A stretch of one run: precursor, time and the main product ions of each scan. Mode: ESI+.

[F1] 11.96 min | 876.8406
strong (>30%): 307.3045 876.8425
medium (5-30%): 283.3013 308.3082 309.3172 311.3359 333.3247 873.7884 874.7855
weak (<5%): 177.1332 284.3101 315.3308 351.3354 439.4066 605.5361 606.5362 677.6391 874.8302

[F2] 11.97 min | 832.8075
strong (>30%): 307.3057 308.3073 832.8011
medium (5-30%): 137.1520 177.1407 309.3176 395.3707 439.4008 829.7480 830.6512 830.7053 830.7721
weak (<5%): 95.1262 184.0928 191.2023 197.1050 261.2687 307.3522

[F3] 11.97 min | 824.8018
strong (>30%): 255.2653
medium (5-30%): 177.1356 256.2714 283.2990 824.7978
weak (<5%): 271.2974 297.3164 309.3218 554.9365 680.6326 803.3091 821.2853 821.6609 821.7852 822.6862 822.7591 822.7946 823.0115

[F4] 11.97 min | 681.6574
strong (>30%): 337.1511 365.1862 681.6592
medium (5-30%): 283.3083 366.1909 367.1922 397.3273 679.6438
weak (<5%): 147.1349 233.2005 284.3092 338.1591 339.1534 396.3178 399.2699 400.2694 610.5695 678.6720

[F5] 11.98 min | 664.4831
strong (>30%): 117.0866 175.1305 186.1203 233.1725 389.2512 447.2925 505.3339 563.3758 661.5353 662.5360
medium (5-30%): 157.1195 215.1436 244.1622 273.1845 291.2147 448.2949 467.3025 621.4175

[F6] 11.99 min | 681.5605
strong (>30%): 337.1022 365.1351 681.5621
medium (5-30%): 283.2607 338.1041 366.1396 397.2676 679.5434
weak (<5%): 207.1363 284.2710 309.2723 339.1060 367.1450 395.2585 398.2675 666.6317 678.5410 679.4890

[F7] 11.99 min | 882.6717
strong (>30%): 307.2627 309.2757 882.6699
medium (5-30%): 177.1105 273.2609 283.2572 308.2646 310.2807 311.2915 351.2860 353.3050 543.4419 551.3055 879.6693 880.2237 880.6679 880.7381
weak (<5%): 879.5942

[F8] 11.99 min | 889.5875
strong (>30%): 307.2611 309.2798 887.1072 887.6149 889.5941
medium (5-30%): 167.1078 308.2617 310.2776 365.1330 415.2895 429.2820 439.3321 529.3589 678.9059 885.6430 885.7148 886.1310 886.6814

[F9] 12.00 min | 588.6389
strong (>30%): 283.3019
medium (5-30%): 284.3059 306.3213 307.3200
weak (<5%): 181.1071 285.3105 303.2725 324.3284 585.5616 586.5496

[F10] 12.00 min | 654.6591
strong (>30%): 305.2922 309.3215 337.1538 338.1561 339.3368
medium (5-30%): 109.1102 117.1025 175.1544 233.2053 306.2912 339.1549 340.3350 355.3359 373.2861 603.6229 604.6225 651.6511 652.6147

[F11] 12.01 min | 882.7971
strong (>30%): 307.3057 309.3190 882.7964
medium (5-30%): 95.0962 233.1943 263.2744 308.3126 310.3222 311.3318 879.7345 879.8204 879.8494 880.0071 880.7876 880.8665
weak (<5%): 161.1390 597.4908 880.3416

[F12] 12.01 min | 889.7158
strong (>30%): 307.2996 309.3230 887.2344 887.7466 889.7126
medium (5-30%): 121.1154 169.1460 308.3068 310.3218 325.2464 325.3009 337.1526 389.8126 527.4118 585.5516 872.7761 885.7528 885.8370

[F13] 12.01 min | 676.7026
strong (>30%): 283.3020 337.1501 365.1875
medium (5-30%): 284.3080 325.2565 366.1883 605.5427 606.5440 609.5648 673.6093
weak (<5%): 285.3049 325.3288 326.2673 338.1578 357.3280 419.3200 608.5862 674.6083

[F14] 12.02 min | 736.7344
strong (>30%): 255.2661
medium (5-30%): 113.1453 133.1159 256.2689 257.2696 283.3026 284.2975 297.3179 298.3270 453.3573 734.7271 736.7298
weak (<5%): 109.1129 454.3651 455.3803 605.5245 665.6012 734.6484

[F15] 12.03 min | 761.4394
strong (>30%): 175.1808 233.2386 447.4231 496.4720 563.5479
medium (5-30%): 99.1037 108.1138 115.1043 157.1630 186.1779 215.2052 291.2980 445.3611 445.4065 505.4771 679.6611 737.7115 759.7861

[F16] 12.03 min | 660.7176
strong (>30%): 309.3655 310.3687 660.7150
medium (5-30%): 117.1188 175.1796 233.2391 291.2981 339.3840 340.3905 389.3654 447.4207 505.4758 657.7023 658.7912
weak (<5%): 337.3714 563.5362 604.7119 658.6927

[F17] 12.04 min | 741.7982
strong (>30%): 739.8108 741.7988
medium (5-30%): 147.1574 210.1829 255.3107 256.3036 269.3203 283.3542 305.3332 307.3456 325.3014 457.4252 458.4660 605.6274 606.6272 737.7109 738.7787 738.8470

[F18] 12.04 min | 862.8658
strong (>30%): 307.3477 309.3650 792.8074 862.8725
medium (5-30%): 97.0903 133.1218 227.0135 308.3521 310.3661 394.3283 425.4971 439.4655 541.5623 793.8205 794.8347 859.8734 859.9639 860.9573

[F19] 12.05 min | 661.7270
strong (>30%): 309.3659 659.7113 661.7269
medium (5-30%): 117.1205 175.1808 233.2382 310.3703 323.3501 337.3687 339.3849 389.3652 438.4163 447.4208 505.4793 563.5392 621.5953
weak (<5%): 311.3797 340.3888

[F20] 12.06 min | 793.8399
strong (>30%): 793.8394
medium (5-30%): 307.3524 309.3622 661.7323 790.8319 791.8172
weak (<5%): 115.1059 117.1242 144.1548 205.1927 310.3660 311.3787 426.4048 448.4529 563.5549 621.5936 662.7181 791.8820

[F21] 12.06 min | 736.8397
strong (>30%): 255.3025 283.3421
medium (5-30%): 177.1610 256.3077 297.3591 299.3439 453.4225 734.7999 736.8395
weak (<5%): 133.1194 298.3605 393.3390 445.3660 509.5474 599.6268 605.6224 665.7043 733.7958

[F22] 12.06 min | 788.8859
strong (>30%): 307.3499
medium (5-30%): 308.3513 445.3596 785.8299 786.8426 788.8906
weak (<5%): 100.1391 133.1217 145.1403 239.2140 259.1957 272.3266 305.3301 351.3180 351.3796 447.4010 479.3885 661.7272

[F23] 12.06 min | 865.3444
strong (>30%): 227.0158 307.3532 309.3643 865.3456
medium (5-30%): 159.0044 205.1664 228.0159 242.2573 308.3515 310.3734 337.2046 661.7277 662.7269 793.8224 795.8386 862.8532 862.9081 863.3524

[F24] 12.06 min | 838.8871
strong (>30%): 307.3505 309.3646 838.8857
medium (5-30%): 117.1210 133.1200 177.1628 191.1602 273.2603 308.3481 310.3718 311.3860 333.3745 353.3171 353.4172 365.2387 795.7798 834.8784 834.9392

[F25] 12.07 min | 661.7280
strong (>30%): 309.3660 659.7131 661.7272
medium (5-30%): 310.3701 323.3467 339.3869 340.3900 379.3878 389.3590 447.4203 505.4793 563.5361 621.5967
weak (<5%): 117.1199 175.1783 233.2376 311.3733 313.2870

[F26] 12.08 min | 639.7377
strong (>30%): 339.3841 637.7192
medium (5-30%): 325.2904 337.2041 340.3880 603.7080 636.7061
weak (<5%): 107.1115 109.1286 149.1705 163.1894 209.2463 265.3276 326.2903 341.3973 604.7087 621.7191 637.6599

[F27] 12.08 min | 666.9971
strong (>30%): 447.4202 663.7417 664.7452
medium (5-30%): 117.1212 157.1642 175.1804 186.1760 233.2379 291.2963 365.2405 389.3604 409.3798 409.8882 438.4171 505.4776 511.5605 563.5371 621.5961

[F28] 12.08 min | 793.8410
strong (>30%): 793.8444
medium (5-30%): 307.3495 308.3563 311.3852 661.7327 791.8270
weak (<5%): 139.1497 157.1682 165.1746 173.1746 175.1817 186.1772 283.3418 308.3157 309.3763 423.9460 627.6965 662.7383

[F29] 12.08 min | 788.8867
strong (>30%): 307.3501 785.8369
medium (5-30%): 283.3529 308.3541 309.3584 786.8383 788.8977
weak (<5%): 125.1649 133.1179 159.0103 165.2112 177.1595 184.1242 263.3140 267.3050 351.3823 445.3597 661.7359

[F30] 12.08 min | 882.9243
strong (>30%): 882.9256
medium (5-30%): 307.3455 308.3507 309.3643 311.3796 879.9395 879.9875 880.9857
weak (<5%): 117.1202 131.1410 283.3352 313.3009 329.3279 427.4153 498.5232 868.1882 878.9686 880.9077

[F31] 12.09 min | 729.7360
strong (>30%): 661.7280 662.7318
medium (5-30%): 261.1801 323.3441 663.6902 663.7250 727.7881
weak (<5%): 307.3772 339.3861 401.3457 429.3857 471.4457 605.6265 662.8787 664.6873 665.6893 726.7786 727.7202

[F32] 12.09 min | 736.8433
strong (>30%): 255.3027
medium (5-30%): 256.3073 283.3427 297.3625 298.3688 736.8363
weak (<5%): 151.1446 211.1913 262.1894 275.2341 281.2475 284.3484 309.3694 311.3772 453.4219 481.4674 733.3639 733.8149

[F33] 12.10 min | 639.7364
strong (>30%): 339.3862 637.7213
medium (5-30%): 265.3298 325.2927 337.1997 340.3925 603.7066 604.7119 636.7084
weak (<5%): 97.1240 109.1261 111.1454 139.1491 177.2095 307.3448 315.1902 327.2741 635.6946

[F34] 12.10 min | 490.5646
strong (>30%): 165.1348 207.1587
medium (5-30%): 147.1208 149.1317 166.1376 208.1628 227.2623
weak (<5%): 119.1175 121.1337 135.1176 136.1181 150.1366 153.1279 175.1535 207.2159 209.1678 228.2642 487.4936

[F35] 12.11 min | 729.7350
strong (>30%): 661.7274 662.7335
medium (5-30%): 307.3522 323.3429 339.3866 417.3406 659.7023 663.6928 663.7420 726.7874 727.7441
weak (<5%): 117.1258 325.3761 337.3629 411.4655 474.4681 661.6242 664.6966

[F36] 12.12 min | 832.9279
strong (>30%): 307.3493
medium (5-30%): 308.3538 832.9248
weak (<5%): 89.0811 111.1441 133.1191 177.1656 221.1984 271.3384 306.3381 309.3575 311.3788 351.3893 365.2410 815.8967 829.8770 830.8624 830.9359

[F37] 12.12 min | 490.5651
strong (>30%): 165.1353 207.1585
medium (5-30%): 137.1347 149.1389 153.1297 166.1388 189.1781 208.1606 227.2626
weak (<5%): 97.1259 147.1174 167.1394 177.1436 209.1678 431.5051 487.4492 487.4825 488.5861

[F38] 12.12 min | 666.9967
strong (>30%): 447.4206 563.5387 663.7415 664.7462
medium (5-30%): 117.1214 157.1638 175.1804 186.1731 233.2395 273.2621 291.2950 325.2860 365.2403 389.3586 409.3811 467.4368 505.4777 621.5996

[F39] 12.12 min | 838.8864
strong (>30%): 309.3650 838.8882
medium (5-30%): 307.3499 308.3536 310.3723 311.3817 365.2380 835.9353 836.8633
weak (<5%): 133.1199 160.1625 177.1611 186.1749 243.2868 341.3328 383.3322 555.5266 835.8195

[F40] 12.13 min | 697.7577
strong (>30%): 305.3359 695.7800 697.7547
medium (5-30%): 256.3051 307.3545 309.3626 341.3813 355.3784 413.3796 419.3723 561.6063 631.6435 693.7849 695.7253 696.1731
weak (<5%): 283.3391 411.3948 416.4388

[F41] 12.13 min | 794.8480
strong (>30%): 792.8195 794.8442
medium (5-30%): 283.3524 307.3505 308.3580 309.3635 311.3827 513.4638 661.7250 662.7359 791.8138
weak (<5%): 263.2322 310.3774 317.3084 317.3392 505.4725 790.7882 792.7220

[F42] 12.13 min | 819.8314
strong (>30%): 307.3499 309.3663
medium (5-30%): 115.1048 117.1241 175.1768 233.2400 244.2368 302.2989 308.3522 310.3718 331.3143 505.4816 679.6505 753.7833 795.7617 816.7887 817.8442 819.8300

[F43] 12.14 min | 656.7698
strong (>30%): 305.3326 309.3665 339.3858 603.7050
medium (5-30%): 265.3295 306.3448 310.3709 340.3961 369.3464 587.6355 604.7166 653.7194 654.7067 654.7544
weak (<5%): 117.1192 137.1430 233.2383 605.7206

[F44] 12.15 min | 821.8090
strong (>30%): 307.3503 309.3665 821.8110
medium (5-30%): 117.1189 157.1622 215.2129 233.2394 255.3037 308.3528 310.3622 349.3582 351.3967 377.4265 473.4669 818.8420 818.8931 819.3196 819.8797

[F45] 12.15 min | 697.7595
strong (>30%): 697.7630
medium (5-30%): 283.3423 284.3503 305.3334 306.3398 307.3537 387.3647 411.3718 416.4300 561.6096 562.6049 695.7207 695.7775
weak (<5%): 189.2166 256.3107 337.2032 440.4443 694.7867

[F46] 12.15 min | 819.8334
strong (>30%): 175.1812 233.2408 307.3498 309.3640 819.8314
medium (5-30%): 117.1209 157.1604 177.1644 215.2034 255.3063 261.2968 291.2971 308.3517 310.3660 335.4016 465.4971 496.4666 817.8010

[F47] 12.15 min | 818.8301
strong (>30%): 117.1206 307.3496 309.3696 818.8369
medium (5-30%): 159.0054 175.1817 186.1747 233.2366 291.2958 308.3507 310.3684 352.3900 447.4146 505.4901 612.6050 621.5917 815.8600 816.8445

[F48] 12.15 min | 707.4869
strong (>30%): 365.2397
medium (5-30%): 309.3692 366.2419 639.6878 704.7546 705.7631
weak (<5%): 139.1083 207.1950 267.2369 291.2984 337.1973 364.3095 367.3412 391.3484 453.4266 637.7053 703.7590 705.6984

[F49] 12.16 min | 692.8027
strong (>30%): 255.3040
medium (5-30%): 121.1328 256.3062 283.3449 284.3527 297.3668 309.3690 435.4059
weak (<5%): 267.2269 337.2083 437.4220 465.5001 667.6391 667.9675 689.7376 690.7267 690.7562 690.7910

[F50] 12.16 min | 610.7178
strong (>30%): 305.3357 309.3667
medium (5-30%): 114.1550 119.1204 133.1347 135.1513 189.2240 239.1700 283.3432 299.2442 306.3361 311.3415 327.3152 331.3578 337.2003 607.6425 607.6866 608.6760

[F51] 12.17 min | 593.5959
strong (>30%): 593.5963
medium (5-30%): 283.3016
weak (<5%): 145.0506 151.1297 203.1826 221.2148 228.2357 278.2212 284.3039 285.3044 291.3183 310.2662 313.3226 431.4690 590.5875 591.4775 591.5762

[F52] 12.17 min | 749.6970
strong (>30%): 749.6973
medium (5-30%): 184.0971 307.3030 308.3116 309.3136 746.6619 747.7008
weak (<5%): 87.0502 177.1474 215.1753 307.3347 337.1531 378.3204 445.8293 465.3977 613.5531 707.6038 746.7642

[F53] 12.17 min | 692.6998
strong (>30%): 255.2667 283.3035
medium (5-30%): 133.1027 256.2704 284.3065 297.3178 309.3223 667.5510 667.8902 689.6068 692.6977
weak (<5%): 131.1058 175.1533 257.2743 307.3109 325.3170 404.3138 411.3173

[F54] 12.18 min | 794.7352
strong (>30%): 307.3052 309.3196 794.7362
medium (5-30%): 133.0983 177.1366 308.3065 310.3218 311.3378 661.6304 791.7139 792.7106
weak (<5%): 158.1148 167.1626 178.1375 179.2047 184.0992 186.1485 792.8098

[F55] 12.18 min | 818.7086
strong (>30%): 117.1041 233.2058 307.3029 309.3204
medium (5-30%): 157.1365 175.1562 273.2153 308.3146 342.9597 389.3058 505.4102 523.4622 545.4448 613.0191 621.5168 737.6185 795.6553 816.7408

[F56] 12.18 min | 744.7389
strong (>30%): 307.3057 741.6907 742.6951
medium (5-30%): 95.0956 184.0918 283.2982 305.2893 308.3094 351.3388 744.7419
weak (<5%): 113.1445 163.1659 309.3108 325.2595 335.2722 466.4411 605.5373 741.6030

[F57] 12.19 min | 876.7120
strong (>30%): 307.2609 308.2639
medium (5-30%): 876.7090
weak (<5%): 89.0536 133.0825 177.1104 183.2088 227.2340 271.2619 289.2491 309.2642 311.2957 315.2916 333.2800 351.2856 352.2927 395.3041 439.3381

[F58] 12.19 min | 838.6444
strong (>30%): 838.6437
medium (5-30%): 307.2606 308.2648 309.2756 311.2910 365.1364 835.6326 836.6371
weak (<5%): 123.1149 158.9609 205.1190 255.2275 265.1571 310.2737 312.2974 337.2231 627.4608 836.7022

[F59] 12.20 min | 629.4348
strong (>30%): 283.2610 561.4453 562.4487
medium (5-30%): 177.1224 284.2682 307.2662 310.2783 315.1589 317.1675 319.1914 325.1901 339.2824 345.2386 361.2700 471.3868 473.4040 563.4469 627.5065

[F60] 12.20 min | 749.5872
strong (>30%): 749.5858
medium (5-30%): 307.2587 747.5729
weak (<5%): 100.0782 117.0858 149.1351 177.1049 189.1691 271.2074 308.2664 309.2725 310.3358 413.3013 415.2850 445.2523 495.3392 745.5718 746.5989

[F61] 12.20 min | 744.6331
strong (>30%): 307.2603 741.5840 742.5894
medium (5-30%): 184.0708 283.2627 308.2640 744.6255
weak (<5%): 123.0788 123.1138 133.0803 163.1424 284.2590 309.2630 333.2762 337.1028 403.2442 421.2376 609.4763

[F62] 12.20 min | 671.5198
strong (>30%): 387.2460 388.2497 671.5212
medium (5-30%): 263.1282 281.1343 309.2773 310.2788 325.2033 359.2170 365.1368 563.3784 605.4531 667.5278 667.7806 668.1180 668.4605 668.5225 669.5513

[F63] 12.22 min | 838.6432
strong (>30%): 838.6472
medium (5-30%): 133.0821 307.2651 308.2631 309.2715 311.2929
weak (<5%): 103.0738 283.1986 297.0911 310.2815 312.2937 337.1050 365.1281 487.3434 494.4281 525.4594 834.6840 835.6654

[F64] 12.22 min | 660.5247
strong (>30%): 309.2762 379.2809 660.5235
medium (5-30%): 175.1295 310.2772 311.2873 339.2854 380.2817 389.2412 447.2924 505.3367
weak (<5%): 117.0862 133.0793 233.1703 323.2534 341.2904 619.3975 657.5043

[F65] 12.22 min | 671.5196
strong (>30%): 387.2511 388.2499 671.5190
medium (5-30%): 263.1254 281.1390 309.2779 366.1378 385.2277 536.4384 667.7897 668.1338 668.4532 668.4993
weak (<5%): 281.2456 389.2347 513.4542 669.4888 669.5981

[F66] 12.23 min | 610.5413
strong (>30%): 305.2458 309.2775 355.0648
medium (5-30%): 95.0814 133.0949 135.1143 221.0808 239.0953 299.0566 306.2463 307.2610 327.1828 328.2306 356.0669 357.0684 373.0764 419.0029 610.5433

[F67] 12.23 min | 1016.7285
strong (>30%): 157.1195 175.1321 273.1830 795.5482 1013.7487 1014.2688 1014.7501 1016.7352
medium (5-30%): 87.0407 115.0699 117.0893 233.1699 250.1994 331.2268 505.3346 523.3795 737.5000 1015.2190

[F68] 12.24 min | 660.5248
strong (>30%): 309.2763 379.2777 660.5231
medium (5-30%): 175.1275 233.1746 310.2777 339.2870 380.2859
weak (<5%): 117.0855 247.2478 323.2455 340.2856 344.2206 361.2352 374.2440 505.3286 563.3793 658.5320

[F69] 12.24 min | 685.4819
strong (>30%): 115.0677 117.0872 175.1284 233.1722 255.1568 291.2179 342.2194 387.2301 389.2476 447.2896 503.3150 505.3427 563.3777 621.4132 679.4576 682.5740 683.5299
medium (5-30%): 235.1543

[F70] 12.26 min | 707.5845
strong (>30%): 365.1894 639.5854 640.5883
medium (5-30%): 366.1909 641.6000 704.6464 705.6664
weak (<5%): 95.1014 105.0781 235.2315 267.1923 297.2060 307.2998 325.2527 343.2611 410.8353 642.5826 703.6547

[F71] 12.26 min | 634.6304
strong (>30%): 283.3003 337.3185 599.5861
medium (5-30%): 89.0686 93.0767 151.1270 263.2733 284.3022 285.3195 338.3272 340.3440 348.3177 600.5958 602.5851 617.6047
weak (<5%): 144.0954 145.1177 601.5793

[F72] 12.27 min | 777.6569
strong (>30%): 307.3043 309.3192 310.3269 639.5850 640.5919
medium (5-30%): 117.1032 133.1011 233.2049 255.2660 308.3074 641.5920 774.6834 774.7330 774.7729 775.1862 775.7043 775.7675 777.6623

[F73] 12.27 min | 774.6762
strong (>30%): 307.3051 309.3193 639.5865 640.5901
medium (5-30%): 96.0999 133.1031 184.0951 263.2742 308.3047 310.3280 353.3503 363.3105 451.3490 641.5883 770.6995 771.6692 772.6915 772.7352

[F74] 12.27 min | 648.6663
strong (>30%): 255.2664 337.1505
medium (5-30%): 283.2955 284.3093 338.1465
weak (<5%): 125.1100 159.1384 165.1137 168.1289 227.2308 239.1250 251.1552 256.2641 257.2708 297.3169 309.3226 361.2903 634.6633

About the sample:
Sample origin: Homo sapiens
Mass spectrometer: maXis
Study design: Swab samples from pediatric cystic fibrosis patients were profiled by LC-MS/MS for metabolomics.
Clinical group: pediatric cystic fibrosis
Method: maXis LC-MS/MS
Project: Pediatric CF samples
Repository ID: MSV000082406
